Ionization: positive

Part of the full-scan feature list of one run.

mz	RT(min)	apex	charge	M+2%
688.649	15.48	4.2e1	-	-
672.632	15.48	4.0e1	-	-
675.649	15.48	3.1e1	-	-
736.742	15.48	1.5e1	-	-
713.655	15.48	1.3e1	-	-
678.674	15.49	4.8e1	-	-
603.560	15.49	4.5e1	-	-
619.590	15.49	4.2e1	-	-
718.712	15.49	1.9e1	-	-
102.088	15.49	1.3e1	-	-
574.517	15.50	7.1e1	-	-
662.648	15.50	6.3e1	-	-
558.487	15.50	4.5e1	-	-
561.512	15.50	3.7e1	-	-
101.507	15.50	3.6e1	-	-
598.509	15.50	3.6e1	-	-
670.629	15.50	2.9e1	-	-
146.976	15.50	2.7e1	-	-
665.643	15.50	2.7e1	-	-
483.462	15.50	1.7e1	-	-
674.645	15.51	5.0e1	-	-
647.626	15.51	4.2e1	-	-
642.594	15.51	4.2e1	-	-
659.607	15.51	2.8e1	-	-
158.961	15.51	2.3e1	-	-
453.771	15.51	2.2e1	-	-
469.450	15.51	1.7e1	-	-
742.703	15.51	1.3e1	-	-
449.358	15.51	1.2e1	-	-
512.508	15.52	7.4e1	-	-
650.645	15.52	6.2e1	1	-
505.255	15.52	5.0e1	-	-
706.705	15.52	3.2e1	-	-
691.679	15.52	2.5e1	-	-
499.495	15.52	2.2e1	-	-
516.446	15.52	2.0e1	-	-
476.414	15.52	1.6e1	-	-
313.895	15.52	1.2e1	-	-
183.955	15.52	1.2e1	-	-
511.497	15.53	5.4e1	-	-
679.679	15.53	3.2e1	-	-
466.425	15.53	2.6e1	-	-
529.234	15.53	2.0e1	-	-
129.987	15.53	1.2e1	-	-
541.543	15.53	4.8e1	-	-
658.610	15.53	4.8e1	-	-
702.667	15.53	3.2e1	-	-
714.687	15.53	2.9e1	-	-
695.596	15.53	1.8e1	-	-
498.492	15.54	6.4e1	-	-
586.515	15.54	5.2e1	-	-
484.476	15.54	4.5e1	-	-
555.557	15.54	3.7e1	-	-
468.445	15.54	3.6e1	-	-
470.462	15.54	3.1e1	-	-
507.460	15.54	2.9e1	-	-
100.957	15.54	2.1e1	-	-
450.392	15.54	1.7e1	-	-
284.910	15.54	1.6e1	-	-
265.964	15.54	1.4e1	-	-
144.982	15.55	7.3e1	-	-
542.540	15.55	4.2e1	-	-
101.008	15.55	3.2e1	-	-
625.634	15.55	3.1e1	-	-
226.952	15.55	2.9e1	-	-
640.567	15.55	2.5e1	-	-
114.015	15.55	2.0e1	-	-
101.964	15.55	1.5e1	-	-
546.494	15.56	5.7e1	-	-
577.541	15.56	4.9e1	-	-
525.517	15.56	3.9e1	-	-
427.301	15.56	2.5e1	-	-
456.449	15.56	2.4e1	-	-
732.711	15.56	2.3e1	-	-
593.579	15.57	5.2e1	-	-
672.625	15.57	4.7e1	-	-
635.612	15.57	4.7e1	-	-
146.981	15.57	3.4e1	-	-
530.466	15.57	2.8e1	-	-
629.589	15.57	2.6e1	-	-
711.656	15.57	1.9e1	-	-
117.958	15.57	1.7e1	-	-
631.584	15.58	3.5e1	-	-
671.630	15.58	2.0e1	-	-
607.580	15.59	4.5e1	-	-
635.623	15.59	4.0e1	-	-
700.666	15.59	3.7e1	-	-
645.592	15.59	3.5e1	-	-
611.615	15.59	3.4e1	-	-
143.070	15.59	2.4e1	-	-
519.465	15.59	2.2e1	-	-
612.641	15.59	2.0e1	-	-
453.779	15.59	2.0e1	-	-
147.944	15.59	1.9e1	-	-
586.527	15.59	5.3e1	-	-
700.652	15.59	3.5e1	-	-
165.993	15.59	2.7e1	-	-
284.902	15.59	1.5e1	-	-
565.543	15.60	6.3e1	-	-
690.668	15.60	4.8e1	-	-
